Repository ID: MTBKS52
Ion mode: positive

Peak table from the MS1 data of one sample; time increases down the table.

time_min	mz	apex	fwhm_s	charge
16.62	635.609	7.6e1	4	-
16.62	674.636	6.9e1	9	-
16.62	692.681	5.4e1	12	-
16.62	587.508	3.5e1	6	-
16.62	641.549	3.3e1	5	-
16.62	136.021	1.5e1	5	-
16.62	595.579	7.5e1	15	-
16.62	574.513	7.3e1	8	-
16.62	619.581	6.3e1	15	-
16.62	553.541	5.4e1	4	-
16.62	338.331	3.8e1	13	-
16.62	480.435	2.8e1	3	-
16.63	574.506	6.1e1	13	-
16.63	570.569	4.7e1	6	-
16.63	487.355	4.5e1	8	-
16.63	671.597	3.7e1	4	-
16.63	516.435	2.7e1	5	-
16.63	762.742	2.0e1	6	-
16.63	605.877	1.8e1	4	-
16.63	464.402	1.5e1	3	-
16.64	577.534	6.6e1	12	-
16.64	508.471	5.5e1	11	-
16.64	631.564	4.5e1	3	-
16.64	698.634	3.9e1	8	-
16.64	357.247	2.2e1	4	-
16.64	490.423	2.2e1	5	-
16.64	663.444	2.1e1	3	-
16.64	313.232	2.0e1	9	-
16.64	477.417	1.3e1	9	-
16.65	602.542	7.1e1	4	-
16.65	605.559	6.7e1	16	-
16.65	619.572	6.6e1	5	-
16.65	642.577	5.8e1	11	-
16.65	704.670	5.1e1	11	-
16.65	643.582	4.3e1	4	-
16.65	673.613	3.9e1	6	-
16.65	566.875	3.9e1	13	-
16.65	558.482	3.8e1	5	-
16.65	480.440	3.6e1	19	-
16.65	718.707	3.5e1	4	-
16.66	565.541	6.4e1	11	-
16.66	548.507	6.2e1	8	-
16.66	397.313	4.7e1	6	-
16.66	601.528	4.6e1	8	-
16.66	685.609	3.0e1	5	-
16.67	429.234	5.1e1	3	-
16.67	677.658	4.1e1	6	-
16.67	497.466	2.5e1	9	-
16.68	539.529	5.0e1	2	-
16.68	441.329	3.9e1	3	-
16.68	511.480	3.0e1	4	-
16.68	105.952	1.5e1	11	-
16.68	773.785	1.5e1	4	-
16.68	481.232	1.5e1	4	-
16.68	102.125	1.4e1	10	-
16.68	483.453	1.3e1	2	-
16.68	512.501	5.8e1	14	-
16.68	680.675	4.6e1	5	-
16.68	279.149	4.2e1	4	-
16.68	437.332	2.5e1	5	-
16.68	327.239	1.8e1	7	-
16.68	517.429	1.7e1	4	-
16.68	767.717	1.2e1	7	-
16.69	633.595	6.5e1	10	-
16.69	563.511	6.3e1	6	-
16.69	617.559	6.0e1	4	-
16.69	115.085	5.5e1	7	-
16.69	512.512	5.2e1	6	-
16.69	546.493	4.6e1	6	-
16.70	688.659	5.1e1	10	-
16.70	631.572	5.1e1	3	-
16.70	399.296	4.1e1	6	-
16.70	673.622	3.9e1	4	-
16.70	498.492	3.8e1	6	-
16.70	385.286	2.9e1	8	-
16.70	395.296	2.4e1	3	-
16.70	537.899	2.0e1	7	-
16.70	575.389	1.8e1	7	-
16.71	591.541	7.2e1	12	-
16.71	534.482	6.5e1	4	-
16.71	509.475	3.0e1	4	-
16.71	802.780	2.1e1	4	-
16.72	621.597	6.6e1	14	-
16.72	555.551	4.3e1	13	-
16.72	129.984	3.8e1	17	-
16.72	313.231	2.9e1	6	-
16.72	468.446	2.4e1	4	-
16.72	762.758	2.1e1	5	-
16.73	526.520	6.8e1	4	-
16.73	560.495	6.5e1	8	-
16.73	579.540	6.0e1	8	-
16.73	656.594	5.1e1	3	-
16.73	492.442	3.1e1	6	-
16.73	197.976	1.4e1	7	-
16.73	645.593	5.8e1	20	-
16.73	612.533	5.3e1	5	-
16.73	700.650	4.8e1	3	-
16.73	519.451	2.4e1	7	-
16.74	652.653	6.3e1	4	-
16.74	661.610	5.4e1	5	-
